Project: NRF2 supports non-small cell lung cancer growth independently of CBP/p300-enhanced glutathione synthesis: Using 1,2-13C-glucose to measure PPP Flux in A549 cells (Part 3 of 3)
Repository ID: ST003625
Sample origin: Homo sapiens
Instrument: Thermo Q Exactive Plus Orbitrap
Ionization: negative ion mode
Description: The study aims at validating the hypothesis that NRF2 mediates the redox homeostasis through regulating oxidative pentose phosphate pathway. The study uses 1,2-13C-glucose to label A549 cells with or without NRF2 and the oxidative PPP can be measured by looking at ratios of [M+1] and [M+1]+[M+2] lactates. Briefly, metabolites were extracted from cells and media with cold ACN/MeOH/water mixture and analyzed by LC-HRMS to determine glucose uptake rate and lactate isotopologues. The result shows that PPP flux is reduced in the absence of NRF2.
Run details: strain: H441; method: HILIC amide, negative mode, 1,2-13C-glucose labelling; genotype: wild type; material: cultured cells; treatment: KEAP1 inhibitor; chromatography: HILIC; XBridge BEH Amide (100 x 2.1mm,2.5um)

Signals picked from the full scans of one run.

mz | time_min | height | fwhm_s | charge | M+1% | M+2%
132.964 | 4.95 | 1.0e6 | 3 | 1 | 10 | 10
304.061 | 4.95 | 4.1e5 | 2 | - | - | -
179.055 | 4.95 | 5.1e6 | 215 | - | - | -
88.039 | 4.95 | 3.7e6 | 4 | - | - | -
118.997 | 4.95 | 1.0e6 | 3 | - | - | -
116.933 | 4.95 | 6.8e5 | 9 | - | - | -
125.899 | 4.95 | 4.2e5 | 3 | - | - | -
160.911 | 4.95 | 4.1e5 | 12 | - | - | -
591.085 | 4.95 | 2.9e5 | 2 | - | - | -
147.029 | 4.96 | 2.7e6 | 3 | 1 | 6 | -
140.011 | 4.96 | 1.7e6 | 1 | - | - | -
114.935 | 4.96 | 1.4e6 | 8 | - | - | -
194.905 | 4.96 | 8.8e5 | 8 | - | - | -
129.018 | 4.96 | 6.0e5 | 3 | - | - | -
112.984 | 4.96 | 5.8e5 | 16 | - | - | -
130.086 | 4.96 | 2.2e6 | 18 | - | - | -
61.987 | 4.96 | 1.3e6 | 17 | - | - | -
334.126 | 4.96 | 1.1e6 | 3 | 1 | 16 | -
156.990 | 4.96 | 8.9e5 | 17 | - | - | -
287.922 | 4.96 | 3.7e5 | 3 | - | - | -
133.008 | 4.97 | 1.0e6 | 5 | - | - | -
94.979 | 4.97 | 6.6e5 | 16 | - | - | -
101.023 | 4.97 | 1.0e6 | 51 | 1 | 15 | -
128.034 | 4.97 | 5.7e5 | 3 | - | - | -
204.033 | 4.97 | 3.0e5 | 3 | - | - | -
89.023 | 4.98 | 4.2e6 | 3 | - | - | -
155.001 | 4.98 | 3.7e6 | 15 | - | - | -
146.045 | 4.98 | 3.6e6 | 2 | 1 | 5 | -
116.927 | 4.98 | 1.7e6 | 15 | - | - | -
91.030 | 4.98 | 1.7e6 | 1 | - | - | -
190.035 | 4.98 | 1.0e6 | 2 | - | - | -
82.953 | 4.98 | 1.0e6 | 9 | - | - | -
115.039 | 4.98 | 7.2e5 | 146 | - | - | -
102.055 | 4.98 | 6.2e5 | 12 | - | - | -
232.939 | 4.98 | 5.3e5 | 5 | - | - | -
248.023 | 4.98 | 5.0e5 | 4 | - | - | -
323.057 | 4.98 | 3.1e5 | 5 | - | - | -
275.089 | 4.98 | 1.5e6 | 2 | 1 | 14 | 14
237.988 | 4.98 | 7.1e5 | 3 | - | - | -
293.046 | 4.98 | 5.9e5 | 3 | - | - | -
158.911 | 4.98 | 5.4e5 | 15 | - | - | -
211.005 | 4.98 | 4.3e5 | 2 | - | - | -
259.971 | 4.98 | 4.1e5 | 2 | - | - | -
175.024 | 4.98 | 4.1e5 | 5 | - | - | -
247.046 | 4.98 | 3.9e5 | 3 | - | - | -
84.950 | 4.98 | 3.6e5 | 8 | - | - | -
100.932 | 4.98 | 3.5e5 | 3 | - | - | -
217.989 | 4.98 | 4.2e5 | 2 | - | - | -
371.539 | 4.98 | 3.8e5 | 3 | - | - | -
373.043 | 4.98 | 3.0e5 | 3 | - | - | -
259.057 | 4.98 | 2.9e5 | 5 | - | - | -
187.024 | 4.98 | 2.9e5 | 5 | - | - | -
222.014 | 4.99 | 8.3e5 | 2 | - | - | -
372.040 | 4.99 | 4.8e5 | 2 | 2 | 64 | -
581.087 | 4.99 | 3.3e5 | 3 | - | - | -
390.965 | 4.99 | 3.1e5 | 2 | - | - | -
61.017 | 4.99 | 4.9e6 | 6 | - | - | -
289.033 | 4.99 | 4.3e6 | 2 | 1 | 17 | -
291.040 | 4.99 | 2.5e6 | 2 | 1 | 29 | -
91.030 | 4.99 | 1.7e6 | 4 | - | - | -
388.958 | 4.99 | 4.5e5 | 2 | - | - | -
125.899 | 4.99 | 3.8e5 | 2 | - | - | -
294.050 | 4.99 | 2.8e5 | 4 | - | - | -
132.029 | 5.00 | 1.2e6 | 2 | - | - | -
219.014 | 5.00 | 2.9e5 | 7 | - | - | -
204.014 | 5.00 | 7.9e5 | 3 | - | - | -
555.083 | 5.00 | 6.1e5 | 2 | 1 | 30 | -
249.977 | 5.00 | 4.6e5 | 27 | - | - | -
406.062 | 5.00 | 4.4e5 | 2 | - | - | -
557.090 | 5.00 | 4.2e5 | 2 | - | - | -
453.042 | 5.01 | 1.1e6 | 2 | - | - | -
149.008 | 5.01 | 1.0e6 | 8 | - | - | -
224.971 | 5.01 | 9.5e5 | 3 | - | - | -
322.054 | 5.01 | 8.3e5 | 3 | - | - | -
553.074 | 5.01 | 6.7e5 | 2 | - | - | -
158.938 | 5.01 | 6.5e5 | 17 | - | - | -
287.025 | 5.01 | 6.3e5 | 3 | - | - | -
402.995 | 5.01 | 6.0e5 | 5 | - | - | -
162.968 | 5.01 | 4.6e5 | 3 | - | - | -
197.894 | 5.01 | 4.0e5 | 3 | - | - | -
433.025 | 5.01 | 3.0e5 | 2 | - | - | -
363.965 | 5.01 | 2.9e5 | 2 | - | - | -
264.039 | 5.01 | 4.8e6 | 3 | - | - | -
364.968 | 5.01 | 4.5e6 | 3 | 1 | 11 | -
261.029 | 5.01 | 4.5e6 | 3 | 1 | 7 | 10
363.020 | 5.01 | 4.5e6 | 3 | - | - | -
96.959 | 5.01 | 2.0e6 | 3 | - | - | -
239.982 | 5.01 | 1.7e6 | 2 | 1 | 9 | -
451.036 | 5.01 | 1.4e6 | 2 | 1 | 12 | -
347.046 | 5.01 | 1.2e6 | 3 | - | - | -
210.991 | 5.01 | 1.1e6 | 2 | - | - | -
421.025 | 5.01 | 1.0e6 | 2 | - | - | -
203.014 | 5.01 | 9.6e5 | 2 | - | - | -
423.032 | 5.01 | 9.5e5 | 2 | - | - | -
527.079 | 5.01 | 9.1e5 | 2 | - | - | -
167.996 | 5.01 | 9.1e5 | 2 | - | - | -
530.089 | 5.01 | 8.7e5 | 2 | - | - | -
355.038 | 5.01 | 8.4e5 | 3 | - | - | -
399.064 | 5.01 | 7.2e5 | 2 | - | - | -
132.963 | 5.01 | 6.6e5 | 2 | - | - | -
